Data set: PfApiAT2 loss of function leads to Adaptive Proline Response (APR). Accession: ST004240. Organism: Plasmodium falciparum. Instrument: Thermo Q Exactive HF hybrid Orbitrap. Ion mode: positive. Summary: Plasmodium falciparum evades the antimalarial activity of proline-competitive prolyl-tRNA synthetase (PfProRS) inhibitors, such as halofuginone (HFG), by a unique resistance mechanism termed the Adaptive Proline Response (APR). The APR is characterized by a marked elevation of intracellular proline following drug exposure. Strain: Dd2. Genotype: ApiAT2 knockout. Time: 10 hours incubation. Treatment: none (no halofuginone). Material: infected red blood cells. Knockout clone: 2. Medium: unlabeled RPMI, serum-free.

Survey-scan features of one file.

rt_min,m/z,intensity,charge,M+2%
7.18,186.213,3.0e5,-,-
7.18,102.128,1.3e6,-,-
7.18,129.139,1.2e6,1,-
7.18,133.032,1.1e6,1,4
7.18,104.053,4.2e5,-,-
7.18,194.022,3.1e5,-,-
7.19,165.113,3.9e6,-,-
7.19,666.433,5.5e5,1,12
7.19,75.093,3.7e5,-,-
7.20,165.113,3.6e6,-,-
7.21,650.438,1.9e6,1,-
7.21,169.058,2.7e5,-,-
7.21,672.420,4.9e5,1,-
7.22,176.066,1.5e6,1,-
7.23,166.117,3.3e5,-,-
7.23,706.590,2.4e6,1,4
7.23,751.570,1.1e6,-,-
7.23,753.585,1.0e6,1,-
7.23,728.575,6.6e5,-,-
7.24,122.081,5.8e5,-,-
7.24,78.173,4.4e5,-,-
7.25,75.100,1.4e6,-,-
7.25,260.124,8.2e5,1,-
7.25,124.112,5.3e5,1,-
7.25,752.574,4.5e5,-,-
7.25,739.571,4.0e5,1,15
7.26,717.589,2.1e6,1,12
7.26,78.172,6.5e5,-,-
7.26,107.070,2.7e5,-,-
7.27,192.159,3.6e5,1,-
7.27,249.126,3.3e5,1,-
7.27,118.065,5.5e5,-,-
7.27,231.116,5.3e5,-,-
7.28,102.128,9.8e5,-,-
7.28,124.087,3.8e5,-,-
7.28,90.977,1.2e6,-,-
7.28,104.107,9.4e5,-,-
7.28,715.573,3.9e5,1,-
7.28,741.528,3.5e5,1,22
7.28,636.422,3.4e5,-,-
7.29,158.027,3.9e6,-,-
7.29,80.616,6.8e5,-,-
7.29,80.615,3.0e5,-,-
7.29,78.396,2.6e5,-,-
7.30,184.073,3.6e6,1,1
7.30,78.172,1.8e6,-,-
7.30,78.285,1.7e6,-,-
7.30,343.285,9.9e5,2,-
7.30,78.284,7.5e5,-,-
7.30,726.057,7.2e5,1,-
7.30,217.154,4.8e5,1,-
7.30,794.044,3.1e5,-,-
7.30,699.535,3.1e5,1,-
7.30,78.397,3.0e5,-,-
7.30,677.557,5.2e5,1,13
7.30,80.728,3.6e5,-,-
7.30,77.950,3.1e5,-,-
7.30,685.563,2.8e5,1,-
7.31,86.096,1.5e6,-,-
7.31,158.027,3.8e6,-,-
7.32,689.557,3.8e6,1,11
7.32,80.948,4.7e5,-,-
7.32,214.085,4.5e5,-,-
7.33,104.107,2.2e6,1,-
7.33,226.963,3.7e5,-,-
7.33,723.539,2.9e6,1,-
7.33,791.526,8.7e5,1,-
7.33,188.070,4.5e5,-,-
7.33,218.919,3.5e5,-,-
7.34,144.982,2.6e5,-,-
7.34,216.922,1.1e6,-,-
7.34,123.092,6.5e5,-,-
7.35,711.539,2.8e6,1,9
7.35,675.542,1.3e6,1,-
7.35,226.962,8.8e5,-,-
7.35,247.144,2.4e6,1,-
7.35,779.526,9.5e5,1,-
7.36,697.523,2.9e6,1,-
7.36,782.566,2.9e5,-,-
7.36,91.980,9.6e5,-,-
7.36,337.113,3.5e5,-,-
7.37,765.510,1.0e6,-,-
7.37,90.973,6.0e5,-,-
7.37,277.098,4.3e5,-,-
7.38,737.357,5.7e5,-,-
7.38,78.095,3.9e5,-,-
7.39,668.869,8.9e5,-,-
7.39,766.514,5.5e5,-,-
7.39,70.540,5.2e5,-,-
7.39,704.866,4.7e5,-,-
7.39,85.649,3.5e5,-,-
7.39,93.203,3.2e5,-,-
7.39,132.003,6.3e5,-,-
7.39,703.363,4.3e5,-,-
7.40,736.856,2.0e6,1,-
7.40,567.891,1.8e6,-,-
7.40,100.757,2.6e5,-,-
7.40,703.865,1.4e6,-,-
7.40,771.852,1.2e6,1,-
7.40,500.905,7.0e5,-,-
7.40,771.350,6.4e5,-,-
7.40,295.941,6.4e5,-,-
7.41,160.968,7.5e5,-,-
7.41,568.892,5.5e5,-,-
7.42,159.967,2.1e6,-,-
7.42,102.128,1.1e6,-,-
7.42,431.916,2.8e6,1,-
7.42,185.115,1.8e6,-,-
7.42,226.963,1.3e6,-,-
7.42,203.223,8.4e5,-,-
7.42,129.139,3.9e5,-,-
7.43,146.165,2.0e6,-,-
7.43,304.058,3.0e5,-,-
7.45,158.971,4.8e5,-,-
7.45,226.970,3.7e5,-,-
7.45,216.922,1.3e6,-,-
7.45,218.919,4.2e5,-,-
7.45,352.897,3.3e5,-,-
7.45,556.859,2.7e5,-,-
7.47,420.884,4.0e5,-,-
7.47,72.081,6.4e5,-,-
7.48,146.165,2.9e6,-,-
7.49,103.131,2.6e6,1,-
7.49,760.583,3.9e5,-,-
7.49,782.565,2.8e5,1,-
7.50,118.086,9.9e5,-,-
7.50,80.948,6.4e5,-,-
7.50,186.212,3.0e5,-,-
7.50,259.128,2.6e5,-,-
7.51,305.108,6.4e5,1,-
7.51,283.126,1.1e6,1,-
7.51,327.090,4.3e5,-,-
7.52,261.144,2.0e6,1,-
7.52,114.128,8.0e5,1,-
7.52,395.077,2.8e5,-,-
7.52,126.137,2.4e6,-,-
7.53,145.108,4.1e5,-,-
7.53,103.131,2.5e6,-,-
7.53,332.121,3.5e5,1,-
7.53,186.213,2.9e5,-,-
7.54,233.113,1.4e6,1,5
7.54,291.092,7.9e5,1,-
7.54,277.077,5.3e5,1,-
7.54,310.139,4.5e5,-,-
7.54,230.037,3.8e5,-,-
7.54,381.061,3.0e5,-,-
7.54,403.197,2.6e5,-,-
7.54,142.948,1.0e6,-,-
7.54,255.095,5.7e5,1,-
7.54,313.074,4.5e5,1,-
7.55,247.128,3.1e6,1,-
7.55,298.024,2.4e6,-,-
7.55,269.110,1.5e6,1,-
7.55,132.102,6.0e5,-,-
7.56,229.154,1.0e6,1,-
7.56,125.130,2.9e5,-,-
7.57,306.075,2.4e6,1,2
7.57,83.060,7.2e5,-,-
7.57,238.087,4.6e5,-,-
7.57,377.148,3.7e5,1,-
7.57,195.003,3.0e5,-,-
7.57,216.985,2.8e5,-,-
7.57,385.198,2.6e5,-,-
7.58,173.021,3.0e5,-,-
7.58,232.917,1.6e6,-,-
7.58,284.331,1.5e6,-,-
7.58,110.097,8.4e5,-,-
7.58,322.886,5.6e5,-,-
7.58,219.134,5.6e5,1,-
7.58,184.108,4.2e5,-,-
7.58,508.376,4.1e5,1,-
7.58,349.054,3.8e5,1,-
7.58,137.046,3.6e5,-,-
7.59,254.899,6.7e5,-,-
7.59,300.904,4.0e5,-,-
7.59,371.036,3.6e5,1,-
7.60,684.344,3.0e5,1,-
7.61,165.113,3.2e6,1,-
7.61,83.060,6.9e5,-,-
7.61,233.087,5.3e5,-,-
7.61,230.140,3.8e5,-,-
7.61,104.071,1.4e6,-,-
7.61,616.357,3.7e5,1,-
7.61,199.180,2.8e5,-,-
7.61,306.870,2.7e5,-,-
7.62,124.938,5.9e5,-,-
7.62,86.096,3.4e5,-,-
7.62,284.888,7.2e5,-,-
7.62,186.213,3.3e5,-,-
7.62,172.094,2.6e5,-,-
7.62,130.159,3.8e6,1,-
7.62,189.123,3.6e6,1,-
7.62,144.982,1.0e6,-,-
7.62,211.105,8.0e5,-,-
7.62,594.376,4.4e5,1,-
7.63,262.906,1.2e6,-,-
7.63,146.980,4.9e5,-,-
7.63,90.091,2.7e5,-,-
7.63,110.097,3.4e6,1,-
7.63,202.216,1.3e6,-,-
